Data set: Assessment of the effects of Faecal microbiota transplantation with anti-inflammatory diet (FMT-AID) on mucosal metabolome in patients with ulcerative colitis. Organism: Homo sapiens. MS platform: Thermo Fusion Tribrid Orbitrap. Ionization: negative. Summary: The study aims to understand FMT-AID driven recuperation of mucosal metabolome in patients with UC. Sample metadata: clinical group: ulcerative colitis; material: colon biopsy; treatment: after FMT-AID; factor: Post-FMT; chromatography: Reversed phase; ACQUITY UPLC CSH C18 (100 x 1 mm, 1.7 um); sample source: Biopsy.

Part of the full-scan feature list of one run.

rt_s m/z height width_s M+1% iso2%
200 156.030 7.9e3 158 - -
200 380.016 6.4e3 12 - -
200 91.099 5.7e3 18 - -
201 264.137 4.1e4 18 - -
201 366.999 9.6e3 12 - -
201 501.966 8.5e3 11 - -
201 348.037 7.8e3 76 - -
201 187.942 6.7e3 57 - -
201 114.056 6.6e3 74 - -
203 330.069 9.8e4 11 - -
203 397.032 7.8e4 12 14 -
203 268.071 6.4e4 11 - -
203 350.072 5.5e4 12 - -
203 328.090 4.1e4 14 - -
203 365.051 2.9e4 11 - -
203 465.019 2.5e4 14 - -
203 326.057 2.5e4 11 - -
203 385.010 2.3e4 12 - -
203 313.079 1.9e4 11 - -
203 550.166 1.9e4 7 - -
203 471.036 1.6e4 14 - -
203 343.090 1.3e4 9 - -
203 318.061 1.3e4 12 - -
203 533.007 1.1e4 12 - -
203 380.051 1.0e4 30 - -
203 352.051 9.0e3 11 - -
203 345.080 8.7e3 12 - -
203 177.021 7.6e3 110 - -
203 66.768 7.6e3 7 - -
203 137.035 5.8e3 14 - -
205 535.155 9.1e4 9 18 -
205 411.996 7.9e4 12 - -
205 403.049 7.7e4 14 11 -
205 365.041 4.3e4 12 - -
205 557.137 3.1e4 7 - -
205 325.032 2.4e4 14 - -
205 461.979 1.9e4 11 - -
205 387.023 1.8e4 16 - -
205 479.984 1.8e4 18 - -
205 415.004 1.6e4 9 - -
205 267.025 1.6e4 11 - -
205 357.105 1.3e4 11 - -
205 625.124 1.3e4 7 - -
205 267.085 1.2e4 9 - -
205 418.060 1.2e4 14 - -
205 615.121 1.2e4 12 - -
205 412.043 1.2e4 11 - -
205 406.991 1.0e4 11 - -
205 227.894 9.3e3 74 - -
205 158.893 8.9e3 78 - -
205 372.974 6.2e3 28 - -
207 173.538 3.5e4 16 - -
207 219.078 2.7e4 18 - -
207 208.934 1.1e4 128 - -
207 418.030 8.1e3 30 - -
208 91.013 3.6e4 14 - -
208 340.993 2.0e4 128 - -
208 89.034 1.4e4 7 - -
208 237.908 8.2e3 69 - -
208 112.004 8.2e3 254 - -
208 240.052 8.0e3 35 - -
208 252.916 6.7e3 16 - -
208 112.972 5.5e3 37 - -
210 342.044 7.0e4 51 14 -
210 383.115 2.8e4 11 - -
210 404.015 1.4e4 44 - -
210 449.027 9.6e3 14 - -
210 112.988 8.7e3 28 - -
210 419.100 8.7e3 21 - -
210 201.088 8.5e3 9 - -
210 437.849 8.1e3 60 - -
210 283.913 7.7e3 64 - -
210 169.051 6.8e3 50 - -
210 184.993 6.6e3 34 - -
210 440.962 6.1e3 20 - -
210 248.078 5.6e3 14 - -
210 283.929 5.6e3 12 - -
212 303.914 4.0e4 80 - -
212 233.931 3.3e4 279 - -
212 371.901 2.4e4 73 - -
212 304.034 1.8e4 23 - -
212 119.947 1.3e4 80 - -
212 286.970 1.1e4 78 - -
212 292.140 7.6e3 16 - -
212 299.919 7.5e3 25 - -
212 150.026 7.2e3 23 - -
212 113.061 6.5e3 23 - -
212 377.041 6.5e3 27 - -
212 148.939 5.8e3 25 - -
214 547.120 1.4e4 12 - -
214 410.032 1.1e4 41 - -
214 359.871 1.0e4 23 - -
214 161.894 9.1e3 103 - -
214 369.861 8.7e3 69 - -
214 143.935 7.9e3 60 - -
214 425.997 7.5e3 28 - -
214 199.098 7.1e3 90 - -
214 145.014 7.0e3 21 - -
216 273.073 3.9e4 9 - -
216 91.013 3.5e4 12 - -
216 90.995 2.5e4 21 - -
216 352.854 1.6e4 76 - -
216 209.927 1.4e4 74 - -
216 446.906 1.2e4 25 - -
216 418.980 1.1e4 44 - -
216 609.076 1.0e4 18 - -
216 263.044 7.9e3 9 - -
216 420.841 7.8e3 18 - -
216 433.872 6.9e3 60 - -
217 285.909 1.0e5 108 - -
217 372.902 1.9e4 71 - -
217 227.067 1.1e4 9 - -
217 99.045 1.0e4 355 - -
217 95.025 9.3e3 108 - -
217 257.078 8.8e3 9 - -
217 164.895 8.4e3 119 - -
217 311.834 8.3e3 46 - -
217 286.908 8.0e3 46 - -
217 421.884 7.9e3 21 - -
217 419.988 7.3e3 32 - -
217 176.952 6.7e3 82 - -
217 359.853 6.3e3 9 - -
217 385.868 6.3e3 11 - -
219 310.931 6.0e4 82 - -
219 363.035 4.8e4 48 - -
219 205.936 2.2e4 197 - -
219 426.022 2.0e4 178 - -
219 391.016 1.8e4 32 - -
219 322.067 9.2e3 37 - -
219 212.998 8.8e3 82 - -
219 384.936 7.9e3 23 - -
219 403.879 7.1e3 66 - -
219 259.934 6.7e3 25 - -
219 248.910 6.2e3 16 - -
219 229.012 5.3e3 11 - -
219 91.099 5.2e3 14 - -
221 257.914 2.8e4 80 - -
221 237.088 1.8e4 14 - -
221 196.985 1.6e4 27 - -
221 440.889 1.3e4 73 - -
221 376.136 1.1e4 9 - -
221 328.904 1.0e4 73 - -
221 588.076 7.9e3 32 - -
221 240.903 7.6e3 64 - -
221 325.901 6.6e3 21 - -
223 145.050 6.1e4 50 - -
223 228.997 1.3e4 167 - -
223 211.098 8.0e3 197 - -
223 332.099 7.0e3 44 - -
223 508.876 6.7e3 16 - -
224 248.961 5.4e4 87 - -
224 378.919 2.9e4 28 - -
224 260.024 2.8e4 28 - -
224 365.884 2.2e4 74 - -
224 112.988 7.8e3 9 - -
224 326.904 7.2e3 18 - -
224 226.966 6.3e3 69 - -
224 196.941 5.6e3 20 - -
224 446.003 5.6e3 11 - -
226 160.061 4.1e4 9 - -
226 127.015 3.5e4 426 - -
226 411.012 2.4e4 12 - -
226 325.073 2.3e4 11 - -
226 313.092 1.5e4 11 - -
226 342.106 1.1e4 11 - -
226 262.912 8.1e3 62 - -
226 628.057 7.4e3 11 - -
226 168.030 7.1e3 16 - -
226 380.083 6.9e3 9 - -
228 134.047 8.2e4 20 - -
228 429.127 6.9e4 9 - -
228 266.090 3.5e4 12 - -
228 384.033 3.0e4 21 - -
228 146.923 2.7e4 21 - -
228 356.121 2.2e4 11 - -
228 534.171 1.2e4 9 - -
228 289.068 8.2e3 30 - -
228 452.020 6.9e3 12 - -
228 139.015 6.3e3 23 - -
230 379.057 2.7e4 39 - -
230 237.092 2.1e4 16 - -
230 317.099 1.8e4 14 - -
230 430.038 1.1e4 44 - -
230 192.034 9.8e3 14 - -
230 496.242 7.3e3 9 - -
230 201.113 7.1e3 34 - -
230 174.002 7.0e3 37 - -
230 187.109 5.1e3 12 - -
231 267.064 3.0e4 16 - -
231 147.066 2.5e4 34 - -
231 126.020 1.2e4 433 - -
231 363.048 8.2e3 36 - -
231 453.076 7.5e3 11 - -
231 250.039 6.0e3 7 - -
233 182.046 5.5e4 11 - -
233 471.036 2.1e4 16 - -
233 401.967 1.2e4 9 - -
233 501.966 1.2e4 11 - -
233 351.035 9.3e3 11 - -
233 139.040 6.2e3 39 - -
